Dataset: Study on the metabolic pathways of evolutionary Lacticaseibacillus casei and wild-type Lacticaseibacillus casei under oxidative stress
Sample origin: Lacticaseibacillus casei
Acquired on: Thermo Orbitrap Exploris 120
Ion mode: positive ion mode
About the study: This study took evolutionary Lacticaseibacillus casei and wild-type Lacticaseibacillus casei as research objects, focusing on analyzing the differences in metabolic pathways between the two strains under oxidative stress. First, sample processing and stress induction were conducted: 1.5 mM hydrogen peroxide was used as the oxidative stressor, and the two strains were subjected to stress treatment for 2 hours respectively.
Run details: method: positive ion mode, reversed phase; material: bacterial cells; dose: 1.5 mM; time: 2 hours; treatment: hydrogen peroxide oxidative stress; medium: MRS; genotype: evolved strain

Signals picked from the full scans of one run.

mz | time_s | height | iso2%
450.7122 | 66 | 2.6e6 | -
561.2519 | 66 | 2.4e6 | -
390.1869 | 66 | 2.0e6 | -
641.3366 | 66 | 8.8e6 | -
562.2346 | 66 | 2.7e6 | -
143.0814 | 66 | 2.5e6 | -
494.2355 | 66 | 2.3e6 | -
304.1867 | 66 | 2.1e6 | -
588.2626 | 66 | 2.0e6 | -
552.1797 | 66 | 5.2e6 | -
537.1689 | 66 | 1.3e7 | -
129.1023 | 66 | 1.1e7 | -
400.1828 | 66 | 8.3e6 | -
272.1604 | 66 | 6.7e6 | -
406.1721 | 66 | 5.8e6 | -
443.1884 | 66 | 5.4e6 | -
157.0971 | 66 | 4.9e6 | -
495.2659 | 66 | 4.3e6 | -
87.0935 | 66 | 2.6e6 | -
487.2146 | 66 | 2.1e6 | -
544.2372 | 66 | 1.9e6 | -
607.7735 | 67 | 4.5e6 | -
359.1710 | 67 | 3.3e6 | -
248.1369 | 67 | 5.4e6 | -
389.2023 | 67 | 3.2e6 | -
201.6265 | 67 | 2.3e6 | -
337.1605 | 67 | 4.1e6 | -
320.1817 | 67 | 3.2e6 | -
321.1843 | 67 | 2.4e6 | -
682.3637 | 67 | 2.0e6 | -
347.1926 | 68 | 7.9e6 | -
392.2034 | 68 | 4.2e6 | -
213.9797 | 68 | 2.3e6 | -
215.1026 | 68 | 2.2e6 | -
237.0870 | 68 | 1.2e7 | -
264.6606 | 68 | 1.3e7 | -
288.2029 | 68 | 5.0e6 | -
317.1820 | 68 | 4.9e6 | -
219.1108 | 68 | 4.3e6 | -
364.1616 | 68 | 4.1e6 | -
132.0656 | 68 | 4.0e6 | -
286.1510 | 68 | 3.9e6 | -
228.1160 | 68 | 3.2e6 | -
528.3141 | 68 | 3.1e6 | -
408.2343 | 68 | 2.3e6 | -
260.1604 | 68 | 1.4e7 | -
201.0869 | 68 | 1.3e7 | -
374.6897 | 68 | 9.1e6 | -
159.1128 | 68 | 6.9e6 | -
110.0200 | 68 | 6.8e6 | -
290.1710 | 68 | 6.0e6 | -
317.2182 | 68 | 4.3e6 | -
111.0202 | 68 | 3.5e6 | -
237.1346 | 68 | 3.0e6 | -
687.2943 | 68 | 2.9e6 | -
183.6104 | 68 | 2.5e6 | -
253.1183 | 68 | 2.5e6 | -
188.1156 | 68 | 2.4e6 | -
230.1134 | 69 | 1.1e7 | -
358.6823 | 69 | 4.7e6 | -
393.1797 | 69 | 2.8e6 | -
90.5069 | 69 | 2.5e6 | -
258.1335 | 69 | 2.4e6 | -
456.2075 | 69 | 3.0e6 | -
314.1585 | 69 | 2.7e6 | -
332.1816 | 69 | 5.7e6 | -
292.1655 | 69 | 3.9e6 | -
348.1764 | 69 | 2.6e6 | -
342.1761 | 69 | 2.4e6 | -
343.1975 | 69 | 4.6e6 | -
190.1074 | 70 | 2.8e6 | -
230.1022 | 70 | 1.9e6 | -
487.2513 | 70 | 3.1e6 | -
447.2028 | 70 | 2.3e6 | -
232.0266 | 70 | 2.2e6 | -
448.2104 | 70 | 3.4e6 | -
578.2972 | 70 | 2.8e6 | -
389.2031 | 71 | 3.1e6 | -
625.3418 | 71 | 2.7e6 | -
204.0866 | 71 | 1.9e6 | -
228.1706 | 71 | 7.3e6 | -
301.1296 | 71 | 3.5e6 | -
132.0968 | 72 | 1.4e7 | -
132.1095 | 72 | 1.2e7 | -
313.1745 | 72 | 5.8e6 | -
361.1719 | 72 | 6.3e6 | -
199.1077 | 72 | 4.8e6 | -
306.1660 | 72 | 3.5e6 | -
232.1291 | 73 | 6.1e6 | 19
233.1132 | 73 | 5.0e6 | -
205.1182 | 73 | 3.8e6 | -
181.0260 | 73 | 2.5e6 | -
100.0757 | 73 | 1.3e7 | -
237.0870 | 73 | 1.3e7 | -
127.0502 | 73 | 2.9e6 | -
219.1339 | 73 | 2.4e6 | -
230.1135 | 73 | 1.2e7 | -
383.2040 | 73 | 4.8e6 | -
333.1767 | 73 | 2.7e6 | -
320.1453 | 73 | 2.7e6 | -
767.4052 | 73 | 2.5e6 | -
615.2736 | 73 | 2.1e6 | -
473.7150 | 74 | 8.9e6 | -
573.2515 | 74 | 5.2e6 | -
98.9842 | 74 | 2.5e6 | -
284.6400 | 74 | 2.3e6 | -
334.1798 | 74 | 2.0e6 | -
290.1711 | 74 | 6.2e6 | -
347.1926 | 74 | 2.9e6 | -
222.6444 | 74 | 2.6e6 | -
76.0394 | 74 | 2.1e6 | -
321.1721 | 74 | 2.0e6 | -
173.1284 | 74 | 2.9e6 | -
348.1766 | 75 | 2.5e6 | -
90.0550 | 75 | 5.0e6 | -
345.2498 | 75 | 3.6e6 | -
542.2572 | 75 | 2.9e6 | -
423.1962 | 75 | 2.6e6 | -
428.2116 | 75 | 4.5e6 | -
487.2150 | 75 | 2.5e6 | -
246.2064 | 76 | 5.4e6 | -
430.1985 | 76 | 3.9e6 | -
146.0813 | 76 | 3.6e6 | -
371.1563 | 76 | 2.7e6 | -
262.1398 | 76 | 2.4e6 | -
212.1030 | 76 | 1.0e7 | -
320.1822 | 76 | 2.5e6 | -
296.0329 | 76 | 1.1e7 | -
427.7093 | 76 | 1.0e7 | -
485.2356 | 76 | 5.4e6 | -
568.2727 | 76 | 4.8e6 | -
558.2521 | 76 | 4.1e6 | -
264.1442 | 76 | 3.5e6 | -
255.0062 | 76 | 2.6e6 | -
187.1077 | 76 | 2.5e6 | -
300.0040 | 76 | 2.5e6 | -
341.1820 | 76 | 2.3e6 | -
274.1761 | 76 | 1.1e7 | -
332.1817 | 76 | 8.9e6 | -
246.1449 | 76 | 6.1e6 | -
260.1605 | 76 | 2.9e6 | -
331.1977 | 77 | 2.9e6 | -
303.1664 | 77 | 1.3e7 | -
276.1553 | 78 | 7.3e6 | -
318.1661 | 78 | 4.7e6 | -
371.2402 | 78 | 2.6e6 | -
282.1910 | 78 | 2.2e6 | -
100.0757 | 79 | 1.4e7 | -
173.0784 | 79 | 2.8e6 | -
196.1543 | 79 | 2.0e6 | -
190.1074 | 79 | 1.1e7 | -
110.0200 | 79 | 1.0e7 | -
151.0965 | 79 | 6.6e6 | -
199.1077 | 79 | 2.0e6 | -
361.1719 | 79 | 3.1e6 | -
195.1232 | 80 | 2.9e6 | -
436.6900 | 80 | 2.1e6 | -
357.2133 | 80 | 4.9e6 | -
317.2184 | 80 | 2.1e6 | -
306.1660 | 81 | 5.3e6 | -
320.1717 | 81 | 4.6e6 | -
90.0084 | 81 | 2.7e6 | -
280.1293 | 81 | 2.3e6 | -
214.1186 | 81 | 2.0e6 | -
530.2573 | 81 | 2.1e6 | -
187.1441 | 81 | 3.1e6 | -
111.0202 | 82 | 4.7e6 | -
348.1765 | 82 | 2.0e6 | -
600.2624 | 82 | 3.1e6 | -
440.2253 | 82 | 6.1e6 | -
203.1390 | 83 | 6.2e6 | -
228.1706 | 83 | 2.0e6 | -
587.2611 | 83 | 6.7e6 | -
630.2730 | 83 | 3.3e6 | -
297.1016 | 83 | 1.1e7 | 4
272.1240 | 83 | 3.8e6 | -
304.1503 | 84 | 6.1e6 | -
365.1920 | 84 | 2.7e6 | -
543.2410 | 84 | 7.7e6 | 6
144.0655 | 84 | 2.1e6 | -
423.1974 | 84 | 2.8e6 | -
263.1733 | 84 | 2.7e6 | -
269.1132 | 85 | 4.0e6 | -
313.6483 | 85 | 3.7e6 | -
98.5120 | 85 | 1.4e7 | -
412.7167 | 85 | 2.0e6 | -
588.2635 | 86 | 4.3e6 | -
473.2356 | 86 | 8.4e6 | 4
195.0764 | 87 | 2.8e6 | -
359.1927 | 87 | 2.2e6 | -
213.0870 | 87 | 9.8e6 | -
233.1132 | 87 | 2.2e6 | -
290.1347 | 87 | 9.4e6 | -
393.2113 | 87 | 2.0e6 | -
335.6432 | 87 | 4.0e6 | -
351.1763 | 87 | 3.0e6 | -
371.1562 | 88 | 2.0e6 | -
296.1242 | 88 | 3.1e6 | -
245.0954 | 89 | 5.2e6 | 5
246.2064 | 89 | 3.5e6 | -
276.1554 | 89 | 3.0e6 | -
337.1606 | 89 | 2.3e6 | -
214.1186 | 89 | 1.9e6 | -
334.1610 | 90 | 3.2e6 | -
375.1876 | 90 | 3.6e6 | -
294.1813 | 91 | 2.2e6 | -
113.9637 | 91 | 3.2e6 | -
219.6153 | 91 | 1.9e6 | -
158.9614 | 91 | 9.3e6 | -
345.2133 | 91 | 4.8e6 | -
346.1974 | 91 | 4.3e6 | -
90.5070 | 92 | 4.1e6 | -
253.1183 | 93 | 6.2e6 | -
443.2251 | 93 | 3.6e6 | -
256.1768 | 93 | 8.9e6 | -
401.6883 | 93 | 3.5e6 | -
631.2760 | 93 | 2.4e6 | 11
430.2297 | 94 | 2.9e6 | -
368.1454 | 94 | 1.9e6 | -
400.2192 | 94 | 3.4e6 | -
317.1821 | 94 | 4.3e6 | -
144.0478 | 95 | 2.2e6 | -
334.1611 | 95 | 3.9e6 | -
226.1186 | 95 | 2.1e6 | -
531.2413 | 96 | 1.1e7 | 6
348.1766 | 96 | 2.1e6 | -
304.1505 | 97 | 4.4e6 | -
215.1390 | 97 | 1.4e7 | -
98.5120 | 98 | 1.4e7 | -
356.6849 | 98 | 2.0e6 | -
182.0812 | 99 | 7.6e6 | -
283.1289 | 99 | 5.5e6 | -
318.1661 | 99 | 2.2e6 | -
294.1449 | 99 | 4.7e6 | -
260.1606 | 99 | 2.1e6 | -
385.2198 | 100 | 2.1e6 | -
199.9879 | 100 | 2.0e6 | -
485.2357 | 100 | 4.9e6 | -
254.6476 | 100 | 2.1e6 | -
480.7266 | 101 | 3.3e6 | -
332.1817 | 101 | 2.0e6 | -
276.1554 | 102 | 3.8e6 | -
610.2836 | 102 | 2.3e6 | -
480.2253 | 102 | 6.8e6 | -
343.1977 | 102 | 3.7e6 | -
212.0004 | 102 | 2.8e6 | -
351.1762 | 102 | 2.3e6 | -
99.0441 | 102 | 4.1e6 | -
298.1146 | 103 | 2.0e6 | -
297.1084 | 103 | 2.3e6 | -
247.1289 | 104 | 7.3e6 | -
99.5122 | 104 | 2.8e6 | -
318.2025 | 104 | 2.0e6 | -
98.5120 | 105 | 1.4e7 | -
416.1959 | 105 | 3.2e6 | -
347.1926 | 105 | 8.7e6 | -
267.1340 | 105 | 3.1e6 | -
157.0972 | 106 | 4.4e6 | -
199.1077 | 107 | 4.7e6 | -
238.1242 | 107 | 2.2e6 | -
276.1554 | 109 | 4.3e6 | -
329.1821 | 109 | 9.6e6 | 2
470.7374 | 109 | 6.6e6 | -
290.1711 | 109 | 5.1e6 | -
345.2247 | 109 | 2.3e6 | -
297.1083 | 109 | 1.9e6 | -
186.9563 | 110 | 5.1e6 | -
281.1133 | 110 | 4.8e6 | -
209.1264 | 110 | 2.3e6 | -
470.2360 | 110 | 1.4e7 | -
253.1296 | 110 | 5.3e6 | -
499.2516 | 110 | 2.8e6 | -
366.2137 | 111 | 4.6e6 | -
282.1196 | 111 | 2.9e6 | -
199.1134 | 111 | 2.3e6 | -
568.2728 | 112 | 2.2e6 | -
260.1605 | 112 | 7.7e6 | -
348.1767 | 112 | 3.4e6 | -
304.1504 | 114 | 2.0e6 | -
98.5120 | 114 | 1.5e7 | -
376.1019 | 114 | 3.6e6 | -
359.2291 | 114 | 3.5e6 | -
334.1975 | 114 | 1.8e6 | -
288.1919 | 116 | 8.1e6 | -
318.1662 | 116 | 4.3e6 | -
375.1876 | 116 | 1.9e6 | -
322.1742 | 116 | 2.8e6 | -
209.0921 | 116 | 1.9e6 | -
318.2025 | 116 | 3.4e6 | -
77.9988 | 116 | 2.2e6 | -
320.1818 | 117 | 7.4e6 | -
246.1449 | 117 | 6.3e6 | -
332.1817 | 117 | 6.4e6 | -
390.1874 | 117 | 5.2e6 | 7
334.1610 | 117 | 3.0e6 | -
88.5091 | 117 | 2.8e6 | -
362.1923 | 118 | 3.0e6 | -
195.6104 | 118 | 2.1e6 | -
237.6371 | 118 | 3.5e6 | -
149.0597 | 118 | 2.4e6 | -
310.1286 | 119 | 1.1e7 | -
556.2729 | 119 | 2.6e6 | -
410.1744 | 119 | 1.3e7 | 5
286.1761 | 119 | 1.3e7 | -
511.2512 | 119 | 6.6e6 | 6
290.1709 | 119 | 4.0e6 | -
265.1545 | 119 | 1.9e6 | -
131.0491 | 119 | 6.0e6 | -
181.0970 | 119 | 4.1e6 | -
473.2353 | 120 | 3.5e6 | -
103.0542 | 120 | 8.9e6 | -
219.1340 | 120 | 3.8e6 | -
385.0846 | 120 | 2.0e6 | -
331.1650 | 120 | 1.9e6 | -
149.0597 | 120 | 8.9e6 | -
167.0833 | 120 | 5.5e6 | -
167.0836 | 120 | 5.5e6 | -
550.1625 | 120 | 2.6e6 | 31
714.2351 | 120 | 2.3e6 | -
131.0491 | 121 | 6.9e6 | -
348.1765 | 121 | 4.7e6 | -
107.0491 | 121 | 3.8e6 | -
276.1555 | 121 | 3.3e6 | -
227.1025 | 121 | 2.7e6 | -
266.0110 | 121 | 4.2e6 | -
549.1557 | 121 | 2.7e6 | -
318.1659 | 122 | 4.7e6 | -
304.1866 | 122 | 3.7e6 | -
88.0757 | 122 | 3.5e6 | -
361.1716 | 122 | 2.4e6 | -
182.9852 | 125 | 7.8e6 | -
132.1019 | 125 | 7.2e6 | -
90.0550 | 126 | 2.6e6 | -
141.9586 | 127 | 6.5e6 | -
237.0870 | 127 | 6.2e6 | -
110.0200 | 127 | 9.8e6 | -
249.6189 | 127 | 2.9e6 | -
290.1710 | 128 | 4.7e6 | -
260.1605 | 129 | 2.5e6 | -
98.5120 | 129 | 1.4e7 | -
90.0084 | 129 | 2.5e6 | -
303.1664 | 129 | 2.3e6 | -
259.1526 | 131 | 2.0e6 | -
246.1449 | 131 | 5.6e6 | 3
88.5091 | 131 | 2.7e6 | -
334.1610 | 132 | 4.4e6 | -
77.9988 | 132 | 2.0e6 | -
203.1390 | 132 | 2.7e6 | -
132.0656 | 132 | 1.9e6 | -
90.5070 | 133 | 3.2e6 | -
469.2407 | 133 | 2.0e6 | -
141.9586 | 134 | 6.4e6 | -
348.1767 | 134 | 4.6e6 | -
286.1762 | 134 | 4.2e6 | -
390.1864 | 134 | 2.2e6 | -
373.2083 | 134 | 2.2e6 | -
86.0965 | 134 | 1.9e6 | -
141.9587 | 136 | 6.3e6 | -
430.2298 | 136 | 3.3e6 | -
290.1712 | 136 | 2.9e6 | -
98.5120 | 138 | 1.4e7 | -
224.0917 | 139 | 2.8e6 | -
317.1820 | 139 | 1.4e7 | 2
141.9586 | 139 | 5.8e6 | -
288.1918 | 140 | 4.0e6 | -
332.1817 | 140 | 3.7e6 | -
98.5120 | 140 | 1.4e7 | -
334.1973 | 141 | 3.5e6 | -
445.2407 | 141 | 3.0e6 | 4
394.6985 | 141 | 4.6e6 | -
162.1488 | 141 | 2.0e6 | -
233.1495 | 142 | 2.8e6 | -
219.1339 | 142 | 5.3e6 | -
143.1179 | 142 | 5.6e6 | -
86.0964 | 142 | 2.3e6 | -
295.1288 | 143 | 8.4e6 | 2
395.2002 | 143 | 1.9e6 | -
171.1128 | 144 | 2.8e6 | -
274.1761 | 144 | 3.1e6 | -
152.0706 | 144 | 2.3e6 | -
320.1817 | 145 | 4.4e6 | -
311.1238 | 145 | 3.8e6 | -
303.1663 | 147 | 2.1e6 | -
318.1660 | 147 | 6.4e6 | -
246.1448 | 148 | 2.8e6 | -
173.1284 | 148 | 2.1e6 | -
209.0920 | 148 | 4.7e6 | -
98.5120 | 149 | 1.2e7 | -
400.2191 | 150 | 6.5e6 | -
215.1026 | 150 | 1.9e6 | -
247.1288 | 151 | 9.1e6 | -
261.1445 | 151 | 3.2e6 | -
110.0201 | 152 | 7.5e6 | -
90.5070 | 152 | 2.8e6 | -
162.1489 | 155 | 4.1e6 | -
362.1923 | 156 | 3.0e6 | -
98.5120 | 156 | 1.1e7 | -
346.1974 | 156 | 2.1e6 | -
261.0904 | 156 | 1.9e6 | -
88.0757 | 157 | 4.2e6 | -
